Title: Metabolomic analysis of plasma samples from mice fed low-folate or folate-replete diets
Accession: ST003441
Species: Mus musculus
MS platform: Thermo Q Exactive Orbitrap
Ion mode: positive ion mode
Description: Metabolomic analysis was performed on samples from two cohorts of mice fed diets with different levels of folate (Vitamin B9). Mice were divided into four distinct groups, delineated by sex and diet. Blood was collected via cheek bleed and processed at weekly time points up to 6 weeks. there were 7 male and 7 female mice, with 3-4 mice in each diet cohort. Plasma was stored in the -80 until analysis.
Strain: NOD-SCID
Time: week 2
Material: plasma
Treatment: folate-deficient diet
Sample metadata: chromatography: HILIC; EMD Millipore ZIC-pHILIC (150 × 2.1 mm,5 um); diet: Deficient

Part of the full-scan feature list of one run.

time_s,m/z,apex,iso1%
190,159.092,4.4e5,-
190,128.107,3.8e5,-
190,272.186,2.1e5,-
190,212.177,1.7e5,-
190,126.055,1.3e5,-
190,203.128,1.2e5,-
190,794.566,1.1e5,-
190,269.090,1.0e5,-
192,104.071,7.0e5,-
192,179.104,1.7e5,-
193,250.093,2.8e5,-
193,176.092,1.2e5,-
193,250.988,1.1e5,-
193,203.110,1.1e5,-
193,552.403,9.0e4,-
194,154.086,6.7e5,-
194,184.170,5.5e5,-
194,188.128,5.0e5,-
194,205.097,3.7e5,-
194,124.112,3.7e5,-
194,842.402,2.1e5,-
194,621.814,1.9e5,-
194,272.150,1.8e5,-
194,143.082,1.6e5,-
194,212.175,1.6e5,-
194,87.286,1.2e5,-
194,770.566,1.1e5,-
194,327.101,1.1e5,-
194,786.673,1.0e5,-
194,219.138,9.7e4,-
194,166.086,9.5e4,-
195,228.232,8.5e5,18
195,128.107,4.6e5,-
195,135.096,3.5e5,-
195,125.096,2.1e5,-
195,242.284,1.8e5,-
195,906.599,1.1e5,-
195,89.729,1.1e5,-
195,128.954,1.1e5,-
195,101.071,9.4e4,-
196,153.091,2.3e5,-
196,223.118,2.2e5,-
196,135.081,1.5e5,-
196,138.055,1.4e5,-
196,271.319,1.4e5,-
196,829.554,1.2e5,-
196,92.638,1.1e5,-
198,128.071,6.2e5,-
198,135.107,3.5e5,-
198,232.118,1.5e5,-
198,153.055,1.3e5,-
198,816.640,1.3e5,-
198,210.111,1.3e5,-
198,87.623,1.2e5,-
198,236.073,1.1e5,-
198,219.174,1.0e5,-
199,142.123,5.9e5,-
199,171.076,1.1e5,-
199,186.113,1.1e5,-
200,270.315,5.6e5,-
200,90.177,1.5e5,-
200,289.248,1.4e5,-
200,92.732,1.2e5,-
201,112.087,1.1e6,-
201,126.103,5.4e5,-
201,244.154,3.2e5,-
201,137.082,1.8e5,-
201,812.673,1.3e5,-
201,147.984,1.3e5,-
201,136.087,1.2e5,-
201,76.039,1.2e5,-
201,193.143,9.3e4,-
202,146.081,2.4e5,-
202,178.053,1.8e5,-
202,184.097,1.2e5,-
202,151.112,1.1e5,-
202,155.082,1.0e5,-
202,156.077,9.3e4,-
204,331.150,1.1e5,-
204,227.103,9.8e4,-
204,280.263,9.2e4,-
205,188.092,2.3e5,-
205,87.287,1.1e5,-
205,764.520,1.1e5,-
206,167.082,3.1e5,-
206,279.134,2.7e5,-
206,212.081,1.7e5,-
206,149.071,1.6e5,-
206,87.062,1.5e5,-
206,110.071,1.5e5,-
206,190.071,1.4e5,-
206,89.729,9.7e4,-
206,872.768,8.7e4,-
207,211.144,2.7e5,-
207,139.087,9.9e4,-
207,139.112,9.0e4,-
207,394.189,9.0e4,-
208,263.102,2.9e5,-
208,114.128,2.6e5,-
208,263.139,2.2e5,-
